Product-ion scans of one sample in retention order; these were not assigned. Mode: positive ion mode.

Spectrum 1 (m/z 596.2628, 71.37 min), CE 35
small | 348.161, 490.281, 521.300, 522.405, 578.699
large | 564.438, 565.456

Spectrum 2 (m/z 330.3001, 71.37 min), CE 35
small | 286.016, 316.112
large | 289.082, 294.289, 312.232

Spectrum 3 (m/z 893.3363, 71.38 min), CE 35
small | 643.886, 833.473, 863.406
large | 392.040, 415.384, 586.425, 591.425, 738.706, 749.669, 790.320, 848.843, 860.561, 874.529, 875.311

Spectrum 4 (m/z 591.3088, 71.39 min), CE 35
small | 169.031, 177.133, 183.060, 192.152, 203.247, 205.127, 209.080, 221.165, 224.169, 259.061, 271.086, 285.159, 310.098, 325.994, 339.238, 375.327, 387.268, 388.222, 399.329, 523.265, 524.409, 573.444, 575.380
large | 191.129, 217.045, 223.164, 249.113, 258.106, 270.124, 341.324, 342.243, 373.242, 374.292, 462.228, 463.243, 574.293

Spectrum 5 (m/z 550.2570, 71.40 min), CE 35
small | 475.225, 532.285
large | 403.290, 404.277, 421.114

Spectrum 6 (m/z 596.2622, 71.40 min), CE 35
small | 348.306, 490.423, 521.335, 522.388, 579.404
large | 564.370, 565.443

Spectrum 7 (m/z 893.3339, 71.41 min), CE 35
large | 287.265, 365.100, 383.345, 550.449, 654.648, 688.952, 693.437, 696.581, 705.949, 711.683, 755.653, 803.113, 874.506, 875.427

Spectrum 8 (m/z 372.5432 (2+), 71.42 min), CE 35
small | 216.203, 234.082, 255.894, 264.992, 272.187, 287.213, 295.279, 300.530, 305.101, 309.181, 312.114, 315.942, 323.058, 326.285, 327.603, 330.148, 331.706, 335.856, 344.828, 349.030, 350.528, 359.977, 362.993, 483.410, 527.005, 576.900
large | 331.035, 351.758, 354.348, 355.431, 364.004

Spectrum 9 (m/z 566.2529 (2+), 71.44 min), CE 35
small | 178.952, 257.124, 358.405, 387.268, 428.390, 489.272
large | 271.074, 272.136, 308.167, 357.351, 388.395, 397.453, 401.337, 404.303, 417.315, 418.316, 419.412, 433.097, 434.207, 436.265, 437.338, 490.318, 491.288, 492.752, 501.648, 519.824, 521.235, 522.309, 528.884, 547.259, 548.362, 557.342, 704.313, 806.668, 824.033, 824.642

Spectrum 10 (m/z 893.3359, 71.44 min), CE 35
large | 306.165, 472.064, 485.103, 612.885, 684.172, 745.286, 748.209, 767.398, 858.065, 874.556

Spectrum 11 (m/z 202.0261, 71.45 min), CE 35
small | 145.995
large | 173.930

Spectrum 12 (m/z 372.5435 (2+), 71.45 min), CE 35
small | 217.173, 265.088, 286.823, 287.473, 312.419, 336.254, 341.162, 344.342, 357.136, 363.527, 527.402
large | 331.025, 351.681, 354.232, 355.336

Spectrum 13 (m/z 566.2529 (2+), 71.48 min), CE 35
small | 403.142, 417.227, 428.146, 529.706
large | 257.131, 271.081, 272.132, 308.158, 357.401, 388.350, 397.412, 401.289, 418.250, 419.314, 433.158, 434.187, 436.207, 437.321, 473.282, 489.159, 490.314, 491.271, 492.640, 501.775, 520.041, 521.265, 522.323, 528.808, 531.304, 547.243, 548.293, 549.353, 557.285, 704.565, 806.455, 824.566

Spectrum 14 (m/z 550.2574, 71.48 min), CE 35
small | 475.244
large | 403.285, 404.324, 421.126

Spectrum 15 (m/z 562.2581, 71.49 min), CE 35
small | 384.326, 416.315, 544.277
large | 415.285, 433.240, 487.311

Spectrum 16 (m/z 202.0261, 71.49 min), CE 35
small | 146.032
large | 173.897

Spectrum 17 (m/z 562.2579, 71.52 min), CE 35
small | 384.364, 544.354
large | 415.309, 433.161, 487.367

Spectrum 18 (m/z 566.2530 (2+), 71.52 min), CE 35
small | 387.362, 404.466, 461.653, 704.507
large | 178.940, 271.128, 272.191, 308.223, 357.351, 388.297, 397.407, 401.334, 417.265, 418.419, 419.376, 433.116, 434.099, 436.283, 437.333, 473.334, 479.927, 482.865, 490.240, 491.228, 492.774, 501.752, 519.733, 520.775, 521.412, 522.356, 528.777, 547.264, 548.377, 556.638, 557.329, 824.461

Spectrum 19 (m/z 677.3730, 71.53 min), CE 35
large | 219.255, 271.097, 284.185, 351.410, 352.982, 407.452, 423.264, 455.488, 506.381, 533.425, 542.414, 545.410, 554.407, 563.143, 566.547, 568.714, 578.062, 586.988, 591.545, 596.299, 597.263, 603.181, 608.954, 617.932, 618.690, 625.949, 631.965, 632.708, 633.504, 647.010, 655.599, 658.609, 659.407, 660.463, 667.794, 668.544

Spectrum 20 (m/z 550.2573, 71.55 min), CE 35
small | 475.309
large | 403.295, 421.109

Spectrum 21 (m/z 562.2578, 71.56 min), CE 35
small | 287.193, 416.151
large | 415.270, 433.180, 487.302

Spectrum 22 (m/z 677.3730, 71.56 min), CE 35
large | 260.263, 329.067, 332.158, 337.066, 360.098, 365.439, 420.966, 429.145, 442.372, 482.858, 503.601, 513.453, 515.119, 527.230, 532.275, 533.773, 547.396, 587.012, 588.393, 596.159, 603.682, 605.287, 617.065, 627.710, 631.228, 633.275, 641.177, 644.003, 649.985, 654.649, 655.591, 659.357, 662.235, 667.541

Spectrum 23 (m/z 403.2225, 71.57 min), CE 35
small | 130.000, 173.055, 191.168, 196.094, 215.162, 228.996, 233.969, 287.228, 288.276, 293.183, 305.172, 340.364, 342.325, 357.298, 358.352, 367.272
large | 211.130, 257.199, 274.258, 368.329, 375.232, 385.302, 386.314

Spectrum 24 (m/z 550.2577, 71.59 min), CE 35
small | 475.365
large | 403.290, 421.227

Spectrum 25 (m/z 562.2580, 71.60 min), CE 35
small | 488.340
large | 415.307, 416.294, 433.162, 434.253, 487.243

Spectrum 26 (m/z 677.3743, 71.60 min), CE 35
large | 272.275, 276.007, 310.935, 334.198, 374.149, 433.350, 473.338, 491.834, 495.750, 499.238, 503.414, 511.298, 514.384, 521.603, 556.898, 563.664, 578.247, 596.706, 626.511, 631.212, 641.553, 645.959, 646.853, 658.573, 659.362, 663.518

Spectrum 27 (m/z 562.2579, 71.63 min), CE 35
large | 415.315, 416.310, 433.183, 434.262, 487.233

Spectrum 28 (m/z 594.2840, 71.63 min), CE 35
small | 421.128, 519.150, 576.213
large | 403.263

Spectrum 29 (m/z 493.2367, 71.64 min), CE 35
small | 170.994, 243.076, 275.256, 277.023, 372.210, 476.234
large | 217.128, 251.099, 364.130, 475.368

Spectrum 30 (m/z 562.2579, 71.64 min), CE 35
small | 360.234, 545.339, 546.294
large | 415.356, 416.345, 417.277, 433.344, 434.214, 435.251, 488.365, 489.259, 520.277

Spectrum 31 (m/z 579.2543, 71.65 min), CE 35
small | 234.169, 322.212, 339.222, 344.219, 348.065, 366.317, 374.241, 386.340, 405.243, 517.350, 543.287
large | 281.126, 300.086, 356.127, 364.134, 368.270, 385.270, 392.131, 394.231, 404.363, 409.273, 410.235, 411.235, 415.271, 427.276, 432.687, 433.356, 450.230, 503.334, 516.269, 519.383, 534.274, 544.413, 560.309, 561.473, 562.412

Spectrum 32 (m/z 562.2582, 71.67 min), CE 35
small | 434.161
large | 415.293, 416.290, 433.202, 487.264

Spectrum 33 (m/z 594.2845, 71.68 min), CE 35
small | 403.327, 489.388, 578.319
large | 404.300, 405.367, 564.336

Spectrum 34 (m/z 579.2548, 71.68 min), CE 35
small | 298.114, 321.088, 339.144, 356.209, 365.191, 369.244, 502.834, 515.345, 516.319, 533.381, 560.337
large | 281.144, 300.147, 348.130, 364.241, 366.129, 368.196, 383.283, 385.204, 392.246, 394.181, 404.360, 405.348, 409.315, 410.234, 411.249, 415.301, 427.284, 432.383, 433.348, 450.292, 519.389, 534.428, 544.269, 561.503, 562.308

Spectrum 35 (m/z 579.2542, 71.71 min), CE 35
small | 234.105, 256.109, 322.225, 339.373, 348.239, 356.246, 366.159, 383.227, 386.308, 394.211, 405.217, 409.222, 415.357, 435.998, 491.591, 516.372, 520.387, 533.244, 560.397
large | 281.080, 300.130, 364.211, 368.064, 385.236, 392.188, 404.291, 410.189, 411.234, 427.208, 433.239, 450.413, 519.335, 534.266, 544.302, 561.487, 562.295

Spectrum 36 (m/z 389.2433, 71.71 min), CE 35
small | 130.022, 150.066, 177.145, 195.056, 213.098, 215.208, 217.262, 232.191, 243.266, 326.317, 344.300, 354.330
large | 196.097, 225.135, 260.213, 323.368, 361.404, 371.376, 372.297

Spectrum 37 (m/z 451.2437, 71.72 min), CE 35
small | 147.033, 220.048, 243.121, 252.810, 273.308, 278.046, 300.109, 306.240, 332.086, 351.315, 355.161, 369.341, 406.164, 432.417
large | 256.067, 272.217, 305.117, 317.759, 319.311, 331.289, 341.952, 347.087, 385.902, 387.104, 389.047, 397.356, 407.419, 413.327, 415.293, 419.442, 423.415, 433.441, 434.361, 435.767, 441.976, 442.703

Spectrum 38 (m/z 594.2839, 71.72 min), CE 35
small | 403.427, 489.236, 521.263, 578.471
large | 404.331, 405.337, 564.327

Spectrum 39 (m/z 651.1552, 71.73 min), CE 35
small | 433.149, 607.213, 633.511
large | 271.136, 519.213

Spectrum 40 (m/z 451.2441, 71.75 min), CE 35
small | 130.839, 135.173, 141.867, 163.877, 174.127, 184.126, 193.849, 216.843, 226.174, 325.278, 347.191, 360.323, 361.187, 363.328, 365.265, 374.101, 375.904, 384.356, 394.866, 397.481, 421.979, 442.757
large | 243.189, 267.003, 304.248, 349.274, 391.295, 405.846, 407.304, 415.285, 419.391, 433.344, 434.501

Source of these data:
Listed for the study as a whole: Petroselinum crispum, blank sample
MS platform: LTQ-FT (Thermo Fisher Scientific)
Run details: cultivar: Paramount; organism: Petroselinum crispum; tissue: root; treatment: cultivation shelf grown
Title: LC-MS analysis of parsley
Repository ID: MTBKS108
